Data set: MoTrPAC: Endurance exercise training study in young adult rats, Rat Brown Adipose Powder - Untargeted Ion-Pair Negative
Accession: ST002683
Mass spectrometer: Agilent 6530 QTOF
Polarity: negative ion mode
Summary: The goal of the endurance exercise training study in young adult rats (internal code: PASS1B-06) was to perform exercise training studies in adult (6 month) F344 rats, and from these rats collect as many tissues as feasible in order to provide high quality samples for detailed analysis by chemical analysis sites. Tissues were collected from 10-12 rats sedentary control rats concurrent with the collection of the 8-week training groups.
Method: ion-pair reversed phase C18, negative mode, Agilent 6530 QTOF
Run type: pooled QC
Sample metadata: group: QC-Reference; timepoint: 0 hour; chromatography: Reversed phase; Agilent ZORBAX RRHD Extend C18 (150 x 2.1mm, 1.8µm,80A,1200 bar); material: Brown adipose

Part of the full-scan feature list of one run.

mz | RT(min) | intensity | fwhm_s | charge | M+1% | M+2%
310.203 | 0.36 | 1.6e4 | 6 | - | - | -
116.929 | 0.88 | 1.2e4 | 20 | - | - | -
529.026 | 1.01 | 2.5e4 | 6 | - | - | -
627.002 | 1.01 | 2.4e4 | 7 | - | - | -
775.026 | 1.01 | 1.7e4 | 5 | - | - | -
726.981 | 1.01 | 8.8e3 | 6 | - | - | -
562.976 | 1.01 | 8.0e3 | 4 | - | - | -
1043.028 | 1.03 | 5.4e4 | 9 | 1 | 29 | -
1125.024 | 1.03 | 3.1e4 | 5 | 1 | 32 | -
709.003 | 1.03 | 2.6e4 | 6 | 1 | 25 | -
873.004 | 1.03 | 1.9e4 | 6 | 1 | 34 | 37
545.001 | 1.03 | 1.8e4 | 8 | - | - | -
854.985 | 1.03 | 1.8e4 | 4 | - | - | -
806.979 | 1.03 | 1.3e4 | 9 | - | - | -
1149.987 | 1.03 | 8.1e3 | 9 | - | - | -
387.018 | 1.05 | 3.9e5 | 9 | 1 | 11 | 3
551.021 | 1.05 | 3.5e5 | 9 | 1 | 15 | 4
469.019 | 1.05 | 3.4e5 | 12 | 1 | 12 | 3
633.022 | 1.05 | 3.0e5 | 9 | - | - | -
715.023 | 1.05 | 2.6e5 | 10 | 1 | 21 | -
812.998 | 1.05 | 2.3e5 | 9 | 1 | 22 | 13
894.999 | 1.05 | 1.7e5 | 9 | 1 | 26 | 16
797.025 | 1.05 | 1.7e5 | 10 | 1 | 21 | -
879.026 | 1.05 | 1.2e5 | 9 | 1 | 25 | -
961.027 | 1.05 | 8.2e4 | 9 | 1 | 30 | -
1060.004 | 1.05 | 2.8e4 | 9 | 1 | 58 | -
635.025 | 1.05 | 1.5e4 | 11 | - | - | -
1107.984 | 1.05 | 1.1e4 | 9 | 1 | 63 | -
1190.978 | 1.05 | 8.8e3 | 8 | - | - | -
141.015 | 1.06 | 3.6e5 | 11 | 1 | 5 | 1
648.996 | 1.06 | 3.4e5 | 9 | 1 | 18 | 12
730.997 | 1.06 | 3.2e5 | 9 | 1 | 19 | 12
305.017 | 1.06 | 2.8e5 | 9 | 1 | 9 | 2
484.993 | 1.06 | 2.3e5 | 9 | 1 | 14 | 10
223.015 | 1.06 | 9.9e4 | 9 | 1 | 7 | -
320.990 | 1.06 | 6.5e4 | 9 | 1 | 10 | 9
59.013 | 1.06 | 5.7e4 | 11 | - | - | -
238.988 | 1.06 | 9.2e3 | 9 | - | - | -
566.994 | 1.08 | 3.4e5 | 9 | 1 | 17 | 10
746.970 | 1.08 | 2.3e5 | 9 | 1 | 20 | 19
664.969 | 1.08 | 2.1e5 | 9 | 1 | 18 | 18
828.971 | 1.08 | 1.9e5 | 9 | 1 | 21 | 20
910.972 | 1.08 | 1.7e5 | 9 | 1 | 25 | 20
402.991 | 1.08 | 1.7e5 | 9 | 1 | 13 | 10
582.967 | 1.08 | 1.6e5 | 9 | 1 | 16 | 17
992.974 | 1.08 | 1.4e5 | 9 | 1 | 27 | 21
1074.975 | 1.08 | 1.0e5 | 9 | 1 | 33 | 23
926.945 | 1.08 | 9.7e4 | 8 | 1 | 26 | 29
844.944 | 1.08 | 9.6e4 | 8 | 1 | 22 | 26
762.943 | 1.08 | 9.4e4 | 8 | 1 | 22 | 25
1008.947 | 1.08 | 8.9e4 | 8 | 1 | 29 | 31
500.966 | 1.08 | 7.5e4 | 9 | 1 | 15 | 17
1090.948 | 1.08 | 7.4e4 | 8 | 1 | 35 | -
680.942 | 1.08 | 7.1e4 | 8 | 1 | 20 | 24
1172.949 | 1.08 | 5.9e4 | 8 | 1 | 40 | -
598.941 | 1.08 | 4.5e4 | 9 | 1 | 17 | 24
418.964 | 1.08 | 4.4e4 | 9 | 1 | 9 | 17
942.918 | 1.08 | 3.7e4 | 7 | - | - | -
1106.921 | 1.08 | 3.5e4 | 7 | - | - | -
1024.920 | 1.08 | 3.5e4 | 7 | - | - | -
1188.923 | 1.08 | 3.1e4 | 7 | - | - | -
860.917 | 1.08 | 2.9e4 | 7 | 1 | 23 | 35
778.916 | 1.08 | 2.5e4 | 7 | 1 | 18 | -
516.940 | 1.08 | 1.7e4 | 9 | - | - | -
1123.960 | 1.08 | 1.3e4 | 8 | - | - | -
696.915 | 1.08 | 1.3e4 | 7 | - | - | -
1026.920 | 1.08 | 1.3e4 | 7 | - | - | -
984.988 | 1.08 | 1.1e4 | 9 | 1 | 59 | -
1082.963 | 1.08 | 1.1e4 | 9 | 1 | 71 | -
951.973 | 1.08 | 9.8e3 | 7 | - | - | -
336.963 | 1.08 | 8.3e3 | 7 | - | - | -
977.000 | 1.10 | 1.3e5 | 9 | 1 | 29 | -
1059.001 | 1.10 | 9.2e4 | 10 | - | - | -
1156.976 | 1.10 | 7.6e4 | 9 | 1 | 38 | 23
1141.003 | 1.10 | 5.9e4 | 9 | 1 | 40 | -
1033.975 | 1.10 | 1.4e4 | 8 | - | - | -
1115.976 | 1.10 | 1.3e4 | 9 | - | - | -
1066.988 | 1.10 | 1.1e4 | 9 | - | - | -
1197.978 | 1.10 | 1.0e4 | 9 | - | - | -
1000.961 | 1.10 | 9.2e3 | 8 | - | - | -
1132.946 | 1.10 | 9.2e3 | 10 | - | - | -
1075.478 | 1.10 | 9.0e3 | 8 | - | - | -
1116.478 | 1.10 | 8.9e3 | 9 | 1 | 48 | -
1157.478 | 1.10 | 8.6e3 | 8 | - | - | -
943.982 | 1.10 | 8.5e3 | 8 | - | - | -
1165.963 | 1.10 | 8.3e3 | 9 | - | - | -
156.988 | 1.10 | 8.2e3 | 8 | - | - | -
978.999 | 1.14 | 2.2e4 | 10 | - | - | -
1100.994 | 1.14 | 1.8e4 | 6 | - | - | -
1116.970 | 1.14 | 1.5e4 | 10 | - | - | -
1142.999 | 1.14 | 1.4e4 | 10 | - | - | -
963.023 | 1.14 | 7.8e3 | 8 | - | - | -
854.990 | 1.16 | 3.3e4 | 6 | - | - | -
870.963 | 1.16 | 1.9e4 | 7 | - | - | -
347.006 | 1.16 | 1.8e4 | 5 | - | - | -
675.025 | 1.18 | 1.8e4 | 6 | - | - | -
154.061 | 1.18 | 7.8e3 | 5 | - | - | -
217.004 | 1.19 | 1.8e4 | 6 | - | - | -
234.976 | 1.19 | 1.4e4 | 3 | - | - | -
179.056 | 1.21 | 5.3e4 | 4 | 1 | 9 | -
239.078 | 1.21 | 1.8e4 | 4 | - | - | -
359.119 | 1.21 | 1.5e4 | 3 | - | - | -
104.036 | 1.23 | 3.0e4 | 4 | - | - | -
131.047 | 1.23 | 1.8e4 | 4 | - | - | -
331.128 | 1.23 | 1.3e4 | 4 | 1 | 17 | -
145.063 | 1.24 | 9.8e4 | 8 | - | - | -
316.117 | 1.24 | 4.1e4 | 6 | 1 | 14 | 3
402.166 | 1.24 | 3.5e4 | 4 | - | - | -
638.213 | 1.24 | 2.1e4 | 5 | - | - | -
214.050 | 1.24 | 1.4e4 | 7 | 1 | 10 | -
361.139 | 1.24 | 9.4e3 | 4 | - | - | -
410.128 | 1.24 | 8.9e3 | 3 | - | - | -
381.111 | 1.26 | 1.6e5 | 5 | 1 | 12 | 7
631.140 | 1.26 | 6.2e4 | 5 | 1 | 22 | 20
756.154 | 1.26 | 5.1e4 | 5 | 1 | 23 | 19
506.125 | 1.26 | 3.7e4 | 5 | 1 | 17 | 15
881.168 | 1.26 | 3.4e4 | 5 | - | - | -
763.227 | 1.26 | 2.1e4 | 4 | 1 | 26 | 14
1131.196 | 1.26 | 1.9e4 | 3 | 1 | 37 | 40
325.126 | 1.26 | 1.5e4 | 8 | 1 | 15 | -
888.240 | 1.26 | 1.5e4 | 5 | 1 | 30 | -
1013.254 | 1.26 | 1.2e4 | 5 | - | - | -
883.166 | 1.26 | 1.0e4 | 4 | - | - | -
1138.269 | 1.26 | 1.0e4 | 4 | - | - | -
124.009 | 1.28 | 3.9e5 | 7 | 1 | 4 | 5
499.052 | 1.28 | 7.3e4 | 4 | 1 | 15 | 21
249.023 | 1.28 | 6.9e4 | 5 | 1 | 8 | -
749.081 | 1.28 | 4.1e4 | 4 | 1 | 23 | 29
624.067 | 1.28 | 4.0e4 | 4 | 1 | 18 | 26
79.959 | 1.28 | 3.2e4 | 6 | - | - | -
874.095 | 1.28 | 2.9e4 | 4 | 1 | 28 | 45
1006.182 | 1.28 | 2.2e4 | 4 | 1 | 35 | -
999.108 | 1.28 | 1.9e4 | 4 | 1 | 26 | 37
630.122 | 1.29 | 2.2e4 | 4 | - | - | -
755.136 | 1.29 | 1.4e4 | 4 | - | - | -
880.150 | 1.29 | 1.1e4 | 4 | - | - | -
762.208 | 1.29 | 1.0e4 | 4 | - | - | -
637.194 | 1.29 | 9.8e3 | 5 | - | - | -
887.221 | 1.29 | 9.7e3 | 4 | - | - | -
89.026 | 1.29 | 8.8e3 | 9 | - | - | -
304.072 | 1.29 | 8.5e3 | 6 | - | - | -
278.983 | 1.31 | 2.9e4 | 5 | 1 | 15 | -
505.107 | 1.31 | 1.8e4 | 4 | - | - | -
118.052 | 1.31 | 1.5e4 | 7 | - | - | -
636.176 | 1.31 | 1.1e4 | 4 | - | - | -
271.005 | 1.31 | 9.7e3 | 9 | - | - | -
174.089 | 1.31 | 8.0e3 | 5 | - | - | -
298.116 | 1.31 | 7.9e3 | 6 | - | - | -
367.107 | 1.33 | 8.1e4 | 4 | 1 | 14 | -
88.042 | 1.33 | 2.2e4 | 6 | - | - | -
366.110 | 1.33 | 1.9e4 | 4 | - | - | -
130.063 | 1.33 | 1.5e4 | 6 | - | - | -
310.127 | 1.33 | 1.5e4 | 5 | 1 | 13 | -
387.166 | 1.33 | 1.1e4 | 5 | - | - | -
114.057 | 1.36 | 1.2e4 | 5 | - | - | -
341.110 | 1.38 | 8.9e3 | 5 | - | - | -
173.094 | 1.39 | 2.1e4 | 4 | - | - | -
168.043 | 1.41 | 1.1e4 | 15 | - | - | -
116.072 | 1.43 | 4.5e4 | 7 | 1 | 6 | -
140.012 | 1.43 | 3.2e4 | 6 | - | - | -
242.080 | 1.43 | 2.4e4 | 6 | - | - | -
323.078 | 1.43 | 1.3e4 | 5 | 1 | 17 | -
121.089 | 1.43 | 1.3e4 | 7 | - | - | -
299.138 | 1.43 | 1.1e4 | 7 | 1 | 19 | -
78.959 | 1.43 | 1.1e4 | 18 | - | - | -
296.135 | 1.43 | 8.1e3 | 8 | - | - | -
279.074 | 1.44 | 1.4e4 | 6 | 1 | 23 | -
198.075 | 1.44 | 1.2e4 | 10 | - | - | -
255.133 | 1.44 | 1.2e4 | 7 | - | - | -
274.061 | 1.46 | 1.1e4 | 11 | 1 | 17 | -
303.013 | 1.63 | 1.1e4 | 10 | 1 | 25 | -
319.983 | 1.69 | 8.9e3 | 13 | 1 | 13 | -
111.020 | 1.73 | 1.2e4 | 10 | - | - | -
319.077 | 1.79 | 7.8e3 | 7 | - | - | -
230.047 | 1.81 | 1.4e4 | 9 | 1 | 13 | -
148.044 | 1.81 | 1.4e4 | 9 | 1 | 11 | -
470.039 | 1.81 | 8.4e3 | 10 | 1 | 21 | -
306.033 | 1.83 | 1.5e4 | 10 | 1 | 12 | -
226.083 | 1.83 | 1.3e4 | 12 | - | - | -
388.036 | 1.83 | 1.3e4 | 10 | 1 | 16 | 10
398.982 | 1.96 | 1.2e4 | 30 | 1 | 18 | -
316.979 | 1.96 | 8.4e3 | 37 | - | - | -
299.006 | 1.98 | 2.1e4 | 20 | 1 | 14 | -
141.017 | 1.98 | 1.8e4 | 46 | 1 | 8 | -
480.985 | 1.98 | 1.2e4 | 21 | - | - | -
217.003 | 2.01 | 4.0e4 | 25 | - | - | -
556.971 | 2.01 | 1.2e4 | 22 | - | - | -
474.968 | 2.01 | 1.1e4 | 23 | 1 | 21 | -
463.012 | 2.03 | 1.7e4 | 20 | 1 | 18 | -
374.993 | 2.03 | 1.4e4 | 22 | - | - | -
638.974 | 2.03 | 8.9e3 | 18 | 1 | 30 | -
545.015 | 2.03 | 8.1e3 | 19 | 1 | 31 | -
236.972 | 2.04 | 8.5e3 | 52 | - | - | -
234.976 | 2.06 | 2.0e4 | 44 | - | - | -
392.965 | 2.06 | 9.1e3 | 30 | - | - | -
381.009 | 2.08 | 2.1e4 | 21 | 1 | 15 | -
538.999 | 2.08 | 1.1e4 | 17 | 1 | 18 | -
456.996 | 2.09 | 1.2e4 | 20 | - | - | -
338.056 | 2.16 | 8.6e3 | 12 | 1 | 17 | -
180.066 | 2.23 | 3.2e4 | 8 | 1 | 13 | -
333.143 | 2.23 | 1.4e4 | 7 | 1 | 25 | -
283.164 | 2.23 | 8.9e3 | 8 | 1 | 23 | -
151.026 | 2.26 | 3.8e4 | 14 | 1 | 8 | -
452.083 | 2.33 | 9.8e3 | 25 | - | - | -
370.080 | 2.34 | 1.4e4 | 25 | 1 | 21 | -
294.095 | 2.36 | 9.8e3 | 13 | - | - | -
376.099 | 2.36 | 8.2e3 | 24 | - | - | -
288.077 | 2.38 | 2.0e4 | 13 | 1 | 14 | -
523.157 | 2.38 | 9.7e3 | 11 | 1 | 23 | -
459.126 | 2.38 | 9.6e3 | 9 | 1 | 23 | 41
388.052 | 2.38 | 7.9e3 | 23 | 1 | 23 | -
283.164 | 2.39 | 4.1e4 | 7 | 1 | 17 | -
289.184 | 2.39 | 2.1e4 | 7 | 1 | 9 | -
359.150 | 2.39 | 2.0e4 | 8 | 1 | 22 | -
430.224 | 2.39 | 1.9e4 | 7 | 1 | 24 | -
441.153 | 2.39 | 1.5e4 | 9 | 1 | 26 | -
512.227 | 2.39 | 1.4e4 | 7 | 1 | 26 | -
518.246 | 2.39 | 1.3e4 | 8 | 1 | 22 | -
442.262 | 2.39 | 1.3e4 | 5 | - | - | -
589.319 | 2.39 | 1.2e4 | 6 | 1 | 30 | -
594.230 | 2.39 | 8.7e3 | 9 | 1 | 32 | -
541.130 | 2.39 | 8.0e3 | 10 | - | - | -
374.157 | 2.41 | 7.8e4 | 8 | 1 | 19 | 5
130.088 | 2.41 | 2.9e4 | 7 | 1 | 9 | -
436.242 | 2.41 | 2.4e4 | 7 | 1 | 20 | -
380.177 | 2.41 | 2.0e4 | 8 | 1 | 14 | -
212.091 | 2.41 | 1.9e4 | 11 | - | - | -
365.169 | 2.41 | 1.8e4 | 9 | 1 | 17 | -
117.929 | 2.41 | 1.8e4 | 15 | - | - | -
447.172 | 2.41 | 1.3e4 | 9 | - | - | -
377.123 | 2.41 | 1.0e4 | 7 | 1 | 23 | 36
136.107 | 2.41 | 9.9e3 | 6 | - | - | -
583.300 | 2.41 | 9.7e3 | 6 | 1 | 30 | -
306.052 | 2.41 | 8.9e3 | 11 | - | - | -
530.199 | 2.41 | 7.9e3 | 7 | 1 | 27 | 40
116.929 | 2.43 | 1.5e5 | 15 | - | - | -
243.062 | 2.43 | 1.1e5 | 12 | 1 | 12 | 2
114.934 | 2.43 | 8.5e3 | 14 | - | - | -
130.944 | 2.44 | 2.1e4 | 16 | 1 | 15 | -
396.139 | 2.44 | 2.1e4 | 10 | 1 | 19 | -
99.926 | 2.44 | 1.5e4 | 17 | - | - | -
132.924 | 2.44 | 1.2e4 | 15 | - | - | -
487.132 | 2.48 | 1.7e4 | 11 | 1 | 22 | -
359.003 | 2.49 | 2.5e4 | 11 | 1 | 14 | 88
325.065 | 2.51 | 2.0e4 | 9 | 1 | 14 | -
401.052 | 2.51 | 9.6e3 | 8 | 1 | 19 | -
441.007 | 2.51 | 9.4e3 | 8 | - | - | -
423.033 | 2.53 | 7.9e3 | 8 | - | - | -
217.003 | 2.56 | 2.9e4 | 22 | - | - | -
463.011 | 2.59 | 1.1e4 | 14 | - | - | -
398.982 | 2.59 | 1.0e4 | 19 | - | - | -
480.985 | 2.59 | 9.4e3 | 17 | 1 | 22 | 43
456.995 | 2.59 | 8.0e3 | 17 | 1 | 20 | 18
299.006 | 2.61 | 1.5e4 | 18 | - | - | -
556.970 | 2.61 | 1.0e4 | 15 | 1 | 22 | -
374.993 | 2.61 | 9.7e3 | 14 | - | - | -
474.968 | 2.61 | 9.3e3 | 18 | 1 | 22 | -
381.009 | 2.63 | 1.4e4 | 18 | 1 | 15 | -
980.017 | 2.92 | 2.1e5 | 3 | 1 | 22 | -
1037.932 | 2.92 | 8.0e4 | 3 | 1 | 29 | 9
982.002 | 2.92 | 3.2e4 | 4 | 1 | 34 | -
1051.946 | 2.92 | 1.3e4 | 3 | 1 | 39 | -
129.061 | 3.06 | 8.6e3 | 7 | - | - | -
216.854 | 3.24 | 1.2e4 | 115 | - | - | -
158.939 | 3.64 | 1.4e4 | 42 | 1 | 19 | -
315.081 | 3.77 | 3.1e4 | 7 | 1 | 16 | 4
331.046 | 3.77 | 1.2e4 | 7 | 1 | 14 | -
146.046 | 3.79 | 4.0e4 | 9 | 1 | 8 | -
349.018 | 3.79 | 8.2e3 | 7 | 1 | 17 | 43
245.971 | 3.81 | 1.1e4 | 7 | - | - | -
267.073 | 3.92 | 2.0e4 | 12 | 1 | 14 | -
299.006 | 4.16 | 8.8e3 | 28 | 1 | 16 | -
217.003 | 4.27 | 2.2e4 | 29 | - | - | -
141.017 | 4.29 | 9.2e3 | 30 | - | - | -
132.030 | 4.35 | 8.9e3 | 6 | - | - | -
167.021 | 4.44 | 2.2e4 | 8 | 1 | 12 | -
183.016 | 4.45 | 1.5e4 | 9 | 1 | 11 | -
165.005 | 4.47 | 1.2e4 | 10 | - | - | -
197.032 | 4.47 | 9.9e3 | 9 | - | - | -
299.006 | 4.60 | 7.9e3 | 87 | - | - | -
164.072 | 4.74 | 1.3e4 | 7 | 1 | 12 | -
322.061 | 4.74 | 1.1e4 | 9 | - | - | -
337.026 | 4.74 | 9.8e3 | 7 | 1 | 28 | -
141.017 | 4.75 | 9.9e3 | 89 | - | - | -
246.075 | 4.75 | 9.3e3 | 8 | - | - | -
547.122 | 5.02 | 1.5e4 | 10 | 1 | 23 | -
487.100 | 5.04 | 1.3e4 | 9 | 1 | 19 | -
234.976 | 5.09 | 1.7e4 | 113 | - | - | -
217.003 | 5.20 | 2.0e4 | 90 | - | - | -
425.081 | 5.22 | 4.7e4 | 7 | - | - | -
426.084 | 5.22 | 2.2e4 | 7 | - | - | -
445.053 | 5.37 | 1.6e4 | 8 | 1 | 15 | -
333.059 | 5.42 | 1.7e4 | 6 | 1 | 11 | -
648.200 | 5.52 | 1.6e4 | 6 | 1 | 32 | -
365.919 | 5.57 | 7.8e3 | 109 | - | - | -
273.038 | 5.59 | 1.9e4 | 5 | 1 | 13 | -
158.939 | 5.62 | 2.2e4 | 85 | 1 | 15 | -
291.989 | 5.64 | 1.6e4 | 92 | 1 | 14 | -
249.978 | 5.64 | 1.0e4 | 111 | - | - | -
648.199 | 5.69 | 8.0e4 | 6 | 1 | 32 | 9
730.202 | 5.69 | 9.3e3 | 6 | 1 | 24 | -
324.094 | 5.70 | 2.1e4 | 6 | 1 | 13 | -
173.010 | 5.74 | 1.0e4 | 6 | - | - | -
134.047 | 5.75 | 5.2e4 | 6 | 1 | 8 | -
326.111 | 5.75 | 3.7e4 | 6 | 1 | 15 | -
439.043 | 5.75 | 1.8e4 | 6 | 1 | 18 | -
266.089 | 5.75 | 1.6e4 | 6 | 1 | 14 | -
382.030 | 5.75 | 1.5e4 | 6 | 1 | 21 | 47
440.106 | 5.75 | 1.5e4 | 5 | 1 | 36 | -
59.015 | 5.87 | 3.0e4 | 5 | - | - | -
310.204 | 5.87 | 2.9e4 | 5 | 1 | 19 | -
130.945 | 5.87 | 2.1e4 | 6 | - | - | -
132.924 | 5.87 | 9.6e3 | 15 | 1 | 14 | -
308.099 | 5.92 | 8.1e3 | 7 | 1 | 13 | -
465.970 | 5.93 | 8.9e3 | 3 | - | - | -
191.021 | 5.95 | 1.5e4 | 7 | - | - | -
245.044 | 5.95 | 1.5e4 | 6 | - | - | -
447.959 | 5.95 | 8.6e3 | 5 | - | - | -
292.924 | 5.97 | 2.0e4 | 5 | - | - | -
298.025 | 5.97 | 1.9e4 | 6 | - | - | -
314.906 | 5.97 | 1.1e4 | 6 | - | - | -
412.883 | 5.97 | 9.9e3 | 5 | - | - | -
526.825 | 5.97 | 9.1e3 | 5 | - | - | -
96.971 | 5.98 | 5.3e4 | 4 | - | - | -
194.948 | 5.98 | 3.7e4 | 5 | - | - | -
176.937 | 5.98 | 1.9e4 | 4 | - | - | -
78.960 | 5.98 | 1.4e4 | 5 | - | - | -
346.297 | 6.00 | 9.6e3 | 6 | 1 | 21 | -
744.760 | 6.00 | 8.2e3 | 6 | - | - | -
532.841 | 6.00 | 7.8e3 | 7 | - | - | -
134.895 | 6.05 | 1.2e5 | 16 | - | - | -
136.892 | 6.05 | 4.2e4 | 17 | - | - | -
135.895 | 6.05 | 1.3e4 | 17 | - | - | -
399.949 | 6.08 | 1.1e4 | 16 | 1 | 30 | 68
955.972 | 6.17 | 1.7e4 | 23 | - | - | -
70.947 | 6.17 | 1.6e4 | 19 | - | - | -
72.943 | 6.20 | 1.0e4 | 19 | - | - | -
217.003 | 6.32 | 9.1e3 | 4 | - | - | -
89.025 | 6.40 | 3.2e4 | 10 | 1 | 6 | -
1010.026 | 6.40 | 9.8e3 | 6 | 1 | 23 | -
307.035 | 6.42 | 2.0e4 | 9 | 1 | 16 | 5
201.038 | 6.43 | 3.1e4 | 9 | 1 | 8 | -
419.048 | 6.43 | 1.7e4 | 9 | 1 | 18 | -
128.035 | 6.43 | 1.4e4 | 6 | - | - | -
313.052 | 6.43 | 1.3e4 | 9 | - | - | -
277.024 | 6.45 | 1.2e4 | 10 | - | - | -
389.038 | 6.45 | 9.6e3 | 6 | 1 | 17 | -
240.049 | 6.45 | 9.1e3 | 5 | - | - | -
359.027 | 6.47 | 8.8e3 | 6 | 1 | 11 | -
247.013 | 6.48 | 1.2e4 | 9 | - | - | -
329.017 | 6.48 | 1.0e4 | 8 | 1 | 15 | -
340.996 | 6.60 | 1.1e4 | 17 | - | - | -
498.984 | 6.60 | 7.9e3 | 18 | - | - | -
265.043 | 6.63 | 1.3e4 | 7 | - | - | -
96.970 | 6.63 | 8.3e3 | 12 | - | - | -
116.929 | 6.65 | 3.2e4 | 25 | - | - | -
203.083 | 6.67 | 6.7e4 | 7 | 1 | 15 | 27
285.086 | 6.67 | 2.4e4 | 7 | 1 | 14 | 30
361.072 | 6.67 | 2.3e4 | 7 | 1 | 18 | 29
443.075 | 6.67 | 1.8e4 | 7 | 1 | 20 | 33
429.155 | 6.67 | 1.4e4 | 5 | 1 | 26 | 51
261.041 | 6.67 | 1.3e4 | 4 | - | - | -
92.928 | 6.67 | 1.0e4 | 8 | - | - | -
350.978 | 6.77 | 2.2e4 | 6 | - | - | -
253.009 | 6.77 | 1.5e4 | 6 | - | - | -
432.980 | 6.77 | 1.3e4 | 6 | - | - | -
274.991 | 6.77 | 1.1e4 | 6 | - | - | -
356.995 | 6.77 | 1.1e4 | 7 | - | - | -
270.932 | 6.77 | 9.8e3 | 5 | - | - | -
268.975 | 6.77 | 8.5e3 | 5 | - | - | -
386.985 | 6.77 | 8.2e3 | 5 | - | - | -
328.996 | 6.77 | 7.9e3 | 6 | - | - | -
171.006 | 6.78 | 4.6e4 | 6 | - | - | -
365.003 | 6.78 | 3.1e4 | 6 | 1 | 10 | -
300.048 | 6.78 | 3.1e4 | 17 | 1 | 14 | -
559.004 | 6.78 | 7.8e3 | 6 | - | - | -
78.959 | 6.78 | 7.8e3 | 8 | - | - | -
379.039 | 6.80 | 1.1e4 | 7 | - | - | -
395.004 | 6.80 | 9.7e3 | 6 | - | - | -
373.024 | 6.80 | 8.6e3 | 4 | - | - | -
491.031 | 6.80 | 8.6e3 | 6 | - | - | -
297.036 | 6.82 | 4.4e4 | 6 | 1 | 9 | -
423.065 | 6.82 | 2.3e4 | 5 | 1 | 14 | -
417.049 | 6.82 | 1.6e4 | 5 | 1 | 13 | -
439.030 | 6.82 | 1.0e4 | 5 | - | - | -
229.069 | 6.83 | 5.9e4 | 5 | 1 | 11 | -
103.040 | 6.83 | 3.9e4 | 6 | - | - | -
349.081 | 6.83 | 3.2e4 | 5 | 1 | 13 | -
431.084 | 6.83 | 2.7e4 | 5 | 1 | 15 | -
261.029 | 6.83 | 2.3e4 | 7 | - | - | -
475.110 | 6.83 | 2.2e4 | 5 | - | - | -
355.099 | 6.83 | 2.1e4 | 5 | 1 | 16 | -
387.058 | 6.83 | 1.9e4 | 7 | 1 | 20 | -
185.043 | 6.83 | 1.8e4 | 7 | - | - | -
263.007 | 6.83 | 1.5e4 | 6 | - | - | -
389.037 | 6.83 | 1.4e4 | 4 | - | - | -
367.054 | 6.83 | 1.4e4 | 5 | - | - | -
493.083 | 6.83 | 1.3e4 | 5 | - | - | -
437.102 | 6.83 | 1.1e4 | 5 | - | - | -
445.046 | 6.83 | 1.1e4 | 6 | - | - | -
